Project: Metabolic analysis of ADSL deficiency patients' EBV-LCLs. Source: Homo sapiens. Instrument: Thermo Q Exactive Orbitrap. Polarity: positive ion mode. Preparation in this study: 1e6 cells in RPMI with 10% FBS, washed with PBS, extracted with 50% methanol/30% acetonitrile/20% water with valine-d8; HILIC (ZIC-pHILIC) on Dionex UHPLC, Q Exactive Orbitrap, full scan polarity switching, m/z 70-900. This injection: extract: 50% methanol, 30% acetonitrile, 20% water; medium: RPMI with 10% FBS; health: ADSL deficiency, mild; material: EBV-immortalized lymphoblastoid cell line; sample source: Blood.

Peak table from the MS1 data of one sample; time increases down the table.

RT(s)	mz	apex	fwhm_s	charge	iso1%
668	234.019	1.6e5	16	-	-
670	222.029	8.5e5	16	-	-
670	449.088	7.4e5	11	-	-
670	86.096	4.3e5	6	-	-
670	400.112	3.2e5	8	-	-
670	336.577	1.2e5	13	-	-
670	354.179	1.2e5	14	-	-
671	129.102	8.5e5	238	-	-
671	297.588	8.0e5	10	-	-
671	71.072	1.4e5	14	-	-
671	91.980	1.1e5	18	-	-
672	411.103	6.9e5	8	-	-
672	433.117	3.5e5	10	-	-
672	265.080	1.9e5	13	-	-
673	495.120	6.5e5	9	-	-
673	308.579	5.1e5	10	-	-
673	403.132	4.0e5	13	-	-
673	433.086	1.4e5	9	-	-
675	325.610	3.0e5	10	-	-
675	122.096	2.7e5	6	-	-
675	186.053	2.2e5	6	-	-
676	656.252	7.0e5	9	-	-
676	270.148	4.8e5	14	-	-
676	268.030	4.4e5	9	-	-
676	125.090	4.1e5	216	-	-
676	126.055	3.5e5	134	-	-
676	423.183	3.3e5	8	-	-
676	482.405	2.4e5	61	-	-
676	190.127	2.3e5	53	-	-
676	130.159	2.1e5	70	-	-
676	496.421	1.9e5	8	-	-
676	126.074	1.9e5	4	-	-
677	384.115	7.9e5	9	-	-
677	333.169	2.9e5	6	-	-
677	334.002	2.3e5	16	-	-
677	461.138	2.2e5	8	-	-
679	157.170	7.1e5	13	-	-
679	195.088	3.2e5	49	-	-
679	365.105	3.2e5	10	-	-
679	548.171	2.0e5	6	-	-
679	111.055	1.8e5	53	-	-
679	187.107	1.7e5	8	-	-
679	198.124	1.7e5	43	-	-
679	156.138	1.6e5	403	-	-
679	408.368	1.5e5	67	-	-
680	315.158	7.1e5	15	1	18
680	576.193	3.5e5	8	-	-
680	339.621	2.6e5	16	-	-
680	336.140	2.2e5	8	-	-
680	427.154	2.0e5	11	-	-
680	134.081	1.5e5	14	-	-
680	198.186	1.2e5	13	-	-
681	321.140	8.2e5	11	1	11
681	252.049	2.3e5	35	-	-
681	360.150	2.3e5	10	-	-
681	194.102	1.7e5	152	-	-
681	170.129	1.5e5	44	-	-
681	199.144	1.5e5	10	-	-
681	86.096	1.4e5	9	-	-
681	559.158	1.2e5	15	-	-
681	232.040	1.2e5	14	-	-
681	124.059	1.1e5	14	-	-
681	343.123	1.1e5	5	-	-
681	382.200	1.0e5	14	-	-
682	98.984	3.9e5	5	-	-
682	100.112	2.5e5	239	-	-
682	148.080	1.6e5	13	-	-
682	192.032	1.3e5	9	-	-
682	273.167	1.3e5	52	-	-
682	424.363	1.3e5	74	-	-
682	200.092	8.3e4	8	-	-
684	215.094	1.9e5	48	-	-
684	142.086	1.7e5	71	-	-
684	256.175	1.4e5	369	-	-
684	205.108	1.3e5	67	-	-
684	84.044	1.1e5	27	-	-
684	304.300	1.0e5	39	-	-
684	526.431	9.6e4	8	-	-
684	182.118	8.7e4	60	-	-
685	231.098	8.0e5	10	-	-
685	240.142	3.2e5	61	-	-
685	157.097	2.7e5	47	-	-
685	103.955	1.7e5	207	-	-
685	245.150	1.6e5	48	-	-
685	256.059	8.8e4	21	-	-
686	156.077	4.9e5	25	-	-
686	233.915	2.8e5	113	-	-
686	110.071	1.5e5	43	-	-
686	161.092	1.4e5	27	-	-
686	232.118	1.2e5	9	-	-
686	212.181	1.0e5	18	-	-
686	380.337	1.0e5	14	-	-
687	132.066	2.2e5	179	-	-
687	151.033	1.3e5	25	-	-
687	335.158	1.2e5	34	-	-
687	247.129	1.0e5	23	-	-
687	352.055	9.7e4	14	-	-
687	95.024	8.9e4	60	-	-
687	220.182	8.6e4	9	-	-
689	276.119	4.7e5	10	-	-
